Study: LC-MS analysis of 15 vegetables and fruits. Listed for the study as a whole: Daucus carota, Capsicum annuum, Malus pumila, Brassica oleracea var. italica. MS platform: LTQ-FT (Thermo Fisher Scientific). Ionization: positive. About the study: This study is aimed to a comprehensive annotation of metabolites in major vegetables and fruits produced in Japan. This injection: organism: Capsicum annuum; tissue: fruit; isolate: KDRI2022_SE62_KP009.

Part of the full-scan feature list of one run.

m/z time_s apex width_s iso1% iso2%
823.225 3679 2.0e4 22 - -
611.606 3679 1.9e4 31 - -
954.410 3679 1.9e4 24 - -
676.597 3679 1.8e4 15 - -
285.221 3679 1.7e4 24 - -
643.318 3679 1.6e4 22 - -
506.299 3679 1.6e4 46 - -
829.553 3679 1.5e4 13 76 -
417.303 3679 1.5e4 20 - -
673.219 3682 6.5e4 30 - -
968.892 3682 4.3e4 22 - -
1456.736 3682 3.2e4 24 - -
964.826 3682 2.9e4 31 - -
861.542 3682 2.9e4 20 - -
591.176 3682 2.5e4 15 - -
1026.606 3682 2.4e4 20 - -
395.118 3682 2.3e4 20 - -
805.221 3682 2.0e4 18 - -
841.126 3682 1.9e4 73 - -
467.079 3682 1.7e4 18 - -
927.390 3682 1.7e4 28 - -
719.229 3682 1.5e4 22 - -
856.253 3689 4.2e4 20 - -
741.402 3689 1.8e4 71 - -
877.547 3691 1.8e4 30 70 -
787.216 3691 1.5e4 31 - -
744.428 3693 1.2e4 19 - -
926.895 3695 2.3e4 11 - -
748.372 3697 2.4e4 27 - -
1059.626 3700 1.5e4 38 - -
615.792 3702 1.4e4 261 - -
1042.624 3702 1.2e4 10 - -
746.359 3704 1.1e5 16 40 -
609.326 3704 8.8e4 18 30 -
711.322 3704 8.1e4 19 36 12
1205.687 3704 4.3e4 18 70 -
1025.619 3704 3.3e4 27 74 -
591.315 3704 2.8e4 21 - -
853.367 3704 2.7e4 11 99 -
1187.673 3704 2.6e4 25 - -
845.379 3704 2.5e4 12 99 -
756.387 3704 2.2e4 18 - -
737.372 3704 2.1e4 21 44 -
1060.645 3704 1.4e4 27 - -
897.575 3704 1.4e4 21 - -
767.286 3704 1.3e4 16 - -
507.134 3706 2.0e4 14 - -
967.429 3710 1.3e4 27 - -
497.113 3716 2.8e4 26 - -
825.390 3716 2.4e4 20 - -
865.582 3716 2.2e4 16 - -
874.266 3716 2.2e4 20 - -
740.395 3716 1.9e4 37 - -
1010.629 3716 1.9e4 31 - -
1167.502 3716 1.8e4 16 - -
1149.500 3716 1.6e4 20 - -
449.289 3716 1.4e4 23 - -
969.396 3718 9.1e4 20 94 -
1005.452 3718 7.7e4 20 48 -
961.408 3718 6.4e4 20 114 -
857.247 3718 3.3e4 23 - -
847.568 3718 3.2e4 13 62 -
679.330 3718 2.7e4 23 - -
750.204 3718 2.6e4 20 - -
843.095 3718 2.6e4 55 - -
968.888 3718 2.0e4 13 - -
843.398 3718 1.7e4 20 - -
1149.481 3718 1.7e4 31 - -
989.440 3718 1.6e4 40 - -
1003.429 3718 1.3e4 20 - -
823.370 3718 1.1e4 35 - -
792.430 3718 1.1e4 26 - -
662.374 3720 1.5e5 26 36 9
627.336 3720 5.9e4 23 30 -
667.328 3720 3.8e4 20 - -
303.232 3720 3.6e4 20 - -
677.023 3720 3.2e4 20 - -
465.284 3720 2.9e4 23 - -
683.304 3720 2.3e4 29 - -
610.297 3720 2.2e4 16 - -
962.228 3720 1.8e4 22 - -
883.587 3720 1.5e4 29 - -
1007.480 3720 1.3e4 13 - -
677.178 3720 1.3e4 22 - -
603.343 3722 6.5e4 23 40 -
667.333 3722 3.7e4 29 - -
1083.520 3722 3.1e4 15 - -
937.464 3722 2.2e4 10 - -
645.294 3722 1.9e4 13 - -
270.149 3722 1.1e4 19 - -
246.152 3726 8.2e4 37 11 -
877.384 3726 3.1e4 15 - -
552.262 3726 1.5e4 26 - -
347.232 3726 1.3e4 32 - -
987.426 3735 4.3e4 14 50 -
520.213 3735 1.7e4 18 - -
815.239 3739 3.4e4 17 41 -
449.055 3742 1.6e4 22 - -
1026.605 3742 1.1e4 21 - -
395.136 3747 2.1e4 24 - -
504.280 3747 1.7e4 16 - -
857.354 3752 1.7e4 10 - -
1157.438 3752 1.4e4 17 - -
989.449 3752 1.3e4 31 - -
734.396 3755 1.9e4 19 - -
969.391 3755 1.4e4 15 - -
610.293 3755 1.3e4 18 - -
303.232 3761 1.7e4 18 - -
411.113 3765 1.2e5 18 16 -
753.327 3765 4.4e4 16 49 -
769.300 3765 4.0e4 19 - -
393.102 3765 3.8e4 16 17 -
713.337 3765 3.4e4 16 47 -
674.481 3765 2.3e4 42 - -
551.284 3765 2.0e4 16 - -
731.349 3765 1.4e4 10 - -
785.197 3769 2.5e4 22 - -
851.337 3769 2.4e4 22 - -
693.311 3769 2.1e4 42 39 -
612.646 3769 2.0e4 48 - -
226.180 3769 1.8e4 20 - -
838.242 3769 1.2e4 17 - -
689.284 3772 5.7e4 20 32 -
244.190 3772 4.4e4 20 - -
886.370 3772 1.7e4 25 68 -
1026.619 3781 1.2e4 57 - -
959.680 3781 1.2e4 131 - -
607.306 3788 1.4e4 25 - -
346.258 3788 1.2e4 21 - -
701.511 3788 1.1e4 28 - -
1005.434 3796 2.4e4 23 54 -
987.442 3796 1.9e4 40 46 -
1044.626 3796 1.5e4 33 - -
734.396 3796 1.4e4 20 - -
518.293 3796 1.3e4 15 - -
748.374 3801 4.4e4 19 - -
1011.416 3801 2.6e4 19 53 -
1027.392 3801 2.5e4 23 - -
1012.412 3801 1.3e4 25 - -
597.363 3804 4.5e4 17 40 -
417.300 3804 2.2e4 17 38 -
563.357 3804 1.7e4 12 - -
293.123 3804 1.4e4 18 - -
778.457 3807 1.5e5 22 43 13
271.242 3807 2.1e4 22 - -
799.389 3807 1.9e4 15 - -
581.368 3807 1.7e4 17 - -
725.411 3807 1.6e4 12 43 -
435.309 3807 1.1e4 12 - -
707.398 3807 1.1e4 12 - -
783.413 3809 1.9e4 15 - -
434.253 3811 2.3e4 18 30 -
789.330 3811 1.6e4 15 - -
741.401 3811 1.4e4 30 - -
792.435 3814 2.7e4 34 42 -
1032.915 3819 1.5e4 14 - -
767.186 3819 1.4e4 19 - -
785.196 3822 2.4e4 19 - -
509.236 3825 1.1e4 11 - -
748.372 3833 3.0e4 14 - -
597.363 3836 7.7e4 18 35 -
911.369 3836 7.2e4 18 54 -
417.300 3836 6.0e4 18 27 -
581.368 3836 5.2e4 18 29 -
271.242 3836 4.1e4 18 - -
783.414 3836 3.3e4 18 49 -
563.357 3836 3.3e4 18 33 -
799.385 3836 3.2e4 18 46 -
725.411 3836 2.8e4 18 46 -
520.214 3836 2.6e4 18 - -
707.397 3836 2.2e4 16 - -
293.123 3836 2.2e4 18 - -
435.309 3836 2.0e4 13 - -
455.174 3836 2.0e4 18 - -
843.093 3836 1.8e4 148 - -
579.353 3836 1.6e4 18 - -
561.340 3836 1.3e4 18 - -
670.709 3836 1.2e4 85 - -
761.434 3839 2.0e4 20 - -
590.319 3839 1.9e4 26 54 -
638.249 3843 2.6e4 20 - -
881.578 3843 1.4e4 50 - -
518.294 3843 1.3e4 14 - -
316.284 3850 6.9e4 18 - -
747.088 3850 1.6e4 72 - -
964.827 3856 1.2e4 28 - -
891.401 3862 8.2e4 24 49 18
625.254 3862 2.4e4 20 - -
446.150 3862 1.9e4 35 - -
907.394 3862 1.7e4 20 - -
1311.842 3867 1.1e4 24 - -
857.245 3871 1.4e4 27 - -
659.164 3871 1.2e4 27 - -
612.645 3894 2.2e4 410 - -
554.287 3894 2.1e4 19 - -
690.532 3897 3.6e4 15 - -
298.274 3897 2.5e4 13 - -
614.288 3897 2.4e4 36 - -
750.203 3897 2.3e4 153 - -
688.517 3897 2.0e4 13 - -
962.245 3897 2.0e4 72 - -
747.083 3897 1.8e4 18 - -
738.520 3897 1.7e4 15 - -
706.522 3897 1.5e4 18 - -
675.539 3897 1.4e4 15 - -
692.549 3897 1.4e4 13 - -
959.669 3897 1.4e4 76 - -
1120.605 3897 1.4e4 46 - -
720.510 3897 1.2e4 15 - -
1122.356 3897 1.2e4 28 - -
1043.630 3910 4.9e4 19 69 -
1025.618 3910 4.0e4 19 72 -
674.482 3910 2.0e4 89 - -
289.237 3910 2.0e4 21 - -
695.327 3910 1.8e4 32 36 -
748.642 3910 1.8e4 153 - -
764.354 3910 1.6e4 16 89 -
863.568 3910 1.3e4 22 - -
1003.431 3910 1.3e4 24 - -
447.274 3913 4.2e4 19 21 -
593.331 3913 3.2e4 48 - -
879.558 3913 1.7e4 14 56 -
881.578 3913 1.6e4 24 - -
772.844 3913 1.3e4 20 - -
775.410 3929 1.2e4 23 - -
739.388 3929 1.1e4 70 - -
594.333 3932 1.1e4 51 - -
230.248 3940 7.1e4 19 - -
497.267 3940 2.1e4 19 - -
485.165 3940 1.5e4 19 - -
538.270 3940 1.3e4 37 - -
536.267 3948 1.6e5 33 - -
498.164 3951 3.0e4 26 - -
811.379 3955 2.7e4 18 - -
481.137 3955 2.1e4 33 - -
535.057 3955 1.1e4 33 - -
357.245 3959 1.6e4 414 - -
889.383 3965 1.3e5 23 108 -
897.384 3965 3.1e4 18 - -
391.105 3965 2.4e4 32 - -
747.086 3965 1.5e4 51 - -
537.271 3988 5.2e4 37 - -
695.327 4009 3.1e4 17 38 -
546.326 4018 2.2e4 20 - -
609.326 4018 1.4e4 34 - -
716.273 4018 1.2e4 17 - -
750.203 4022 2.2e4 101 - -
676.556 4026 4.6e4 13 42 -
692.548 4026 3.1e4 18 48 -
677.021 4026 3.0e4 626 - -
614.739 4026 2.7e4 627 - -
300.289 4026 2.7e4 13 - -
675.750 4026 2.5e4 374 - -
678.564 4026 2.4e4 13 - -
671.962 4026 1.7e4 157 - -
962.241 4026 1.6e4 176 - -
670.709 4026 1.3e4 39 - -
740.538 4026 1.2e4 18 - -
747.085 4029 1.5e4 74 - -
282.279 4029 1.5e4 18 - -
254.102 4055 2.7e4 612 - -
258.279 4088 2.4e4 17 - -
325.113 4088 1.3e4 340 - -
747.087 4100 1.5e4 100 - -
748.641 4100 1.4e4 49 - -
318.300 4108 3.9e4 19 - -
352.251 4112 1.9e4 20 - -
614.276 4112 1.4e4 65 - -
636.232 4119 2.8e4 17 - -
396.292 4123 2.5e4 19 - -
582.247 4129 2.0e4 15 - -
617.260 4129 1.1e4 24 - -
328.285 4151 2.5e4 15 24 -
396.250 4151 2.1e4 22 - -
671.961 4154 1.3e4 80 - -
714.291 4172 5.1e4 18 - -
748.296 4172 5.1e4 25 44 -
730.286 4172 3.6e4 25 42 -
712.275 4172 3.3e4 25 42 -
783.460 4198 1.2e4 10 - -
381.243 4211 1.4e4 215 - -
397.219 4211 1.2e4 215 - -
748.639 4226 1.4e4 96 - -
228.195 4241 7.5e4 35 18 -
229.180 4241 1.6e4 31 - -
302.305 4257 1.4e4 24 - -
617.260 4274 1.8e4 24 - -
615.243 4274 1.6e4 21 - -
583.756 4279 4.1e4 16 - -
599.250 4279 2.7e4 24 46 -
582.245 4279 1.5e4 18 - -
695.326 4283 9.9e4 23 37 -
730.364 4283 4.9e4 23 37 -
886.531 4283 3.3e4 14 - -
677.315 4283 2.3e4 19 - -
713.335 4283 2.0e4 19 43 -
410.307 4293 2.0e4 18 - -
341.250 4306 3.1e4 496 - -
330.300 4306 2.7e4 20 - -
278.175 4318 1.2e4 21 - -
715.329 4322 1.5e5 24 36 17
515.321 4322 1.4e5 21 31 -
704.333 4322 3.8e4 16 74 -
335.257 4322 3.5e4 21 - -
696.848 4322 3.5e4 21 - -
358.164 4322 3.3e4 21 33 -
730.286 4322 2.5e4 21 54 -
261.221 4322 2.4e4 21 - -
366.150 4322 2.1e4 21 56 -
359.261 4322 1.5e4 369 - -
708.417 4322 1.3e4 13 - -
959.664 4322 1.2e4 38 - -
747.425 4322 1.1e4 20 - -
204.086 4324 2.6e4 614 - -
747.087 4324 1.7e4 159 - -
748.640 4324 1.6e4 65 - -
448.195 4324 1.6e4 21 - -
962.238 4324 1.4e4 53 - -
778.313 4324 1.3e4 16 - -
615.798 4324 1.1e4 24 - -
327.337 4327 2.6e4 17 - -
485.287 4349 2.9e4 88 25 -
381.242 4349 1.2e4 35 - -
327.271 4353 2.9e4 365 - -
418.222 4363 1.4e5 36 25 -
583.255 4363 1.1e5 18 38 -
432.238 4365 1.1e5 36 26 -
795.334 4365 5.9e4 20 48 -
267.122 4365 2.8e4 28 - -
285.133 4365 1.7e4 20 - -
457.233 4365 1.2e4 20 - -
409.161 4368 8.4e4 36 23 -
532.253 4368 4.3e4 36 39 -
287.161 4371 1.2e4 34 - -
271.188 4374 5.6e4 34 13 -
266.232 4374 3.3e4 39 - -
304.300 4391 1.4e4 13 - -
694.399 4401 1.5e5 17 - -
353.267 4401 8.6e4 14 - -
677.372 4405 1.1e5 22 - -
715.330 4405 1.0e5 22 - -
615.791 4408 1.0e5 31 - -
674.481 4412 1.4e5 28 - -
748.642 4412 1.3e5 24 - -
964.825 4412 1.2e5 28 - -
613.694 4412 1.1e5 26 - -
967.420 4412 8.6e4 31 - -
839.157 4412 7.3e4 31 - -
610.563 4416 9.0e4 31 - -
776.205 4416 8.0e4 14 - -
524.135 4416 7.1e4 16 - -
253.115 4416 4.5e4 17 - -
253.121 4416 3.2e4 34 - -
253.044 4416 2.7e4 28 - -
253.037 4416 2.0e4 35 - -
253.060 4420 3.3e4 37 - -
330.336 4432 6.4e4 11 - -
277.179 4436 1.3e5 23 - -
262.143 4436 4.8e4 20 - -
476.276 4440 1.3e5 20 26 -
964.824 4448 1.7e4 46 - -
286.310 4452 5.7e4 16 - -
426.263 4460 1.4e4 15 - -
674.482 4463 1.5e4 162 - -
387.180 4467 2.1e4 25 - -
424.324 4467 1.2e4 15 - -
425.135 4467 1.1e4 29 - -
346.331 4471 5.2e4 18 18 -
391.285 4471 1.5e4 482 - -
967.417 4478 1.2e4 117 - -
249.206 4504 2.1e4 462 - -
476.277 4513 1.3e5 21 27 -
677.022 4525 2.4e4 132 - -
750.204 4535 1.6e4 69 - -
964.824 4535 1.4e4 174 - -
843.096 4535 1.3e4 48 - -
254.102 4543 1.5e4 320 - -
701.371 4572 7.8e4 20 37 -
517.337 4572 2.1e4 17 - -
696.416 4577 1.5e5 20 37 9
679.389 4577 1.4e5 20 37 8
661.378 4577 6.8e4 20 40 -
355.284 4577 6.4e4 20 19 -
717.345 4577 4.9e4 20 40 -
499.326 4577 3.6e4 20 - -
402.358 4581 1.6e4 19 - -
564.279 4585 2.6e4 45 59 -
332.331 4596 3.7e4 13 - -
198.185 4596 1.6e4 901 - -
962.246 4596 1.3e4 106 - -
190.050 4600 1.5e4 33 - -
452.277 4609 1.5e4 19 - -
750.203 4622 1.8e4 96 - -
468.307 4626 2.1e4 23 - -
329.005 4626 1.3e4 34 - -
327.008 4630 1.3e4 33 - -
281.174 4637 1.2e4 22 - -
675.749 4641 2.0e4 73 - -
332.331 4647 9.6e4 20 - -
583.254 4667 7.0e4 25 43 -
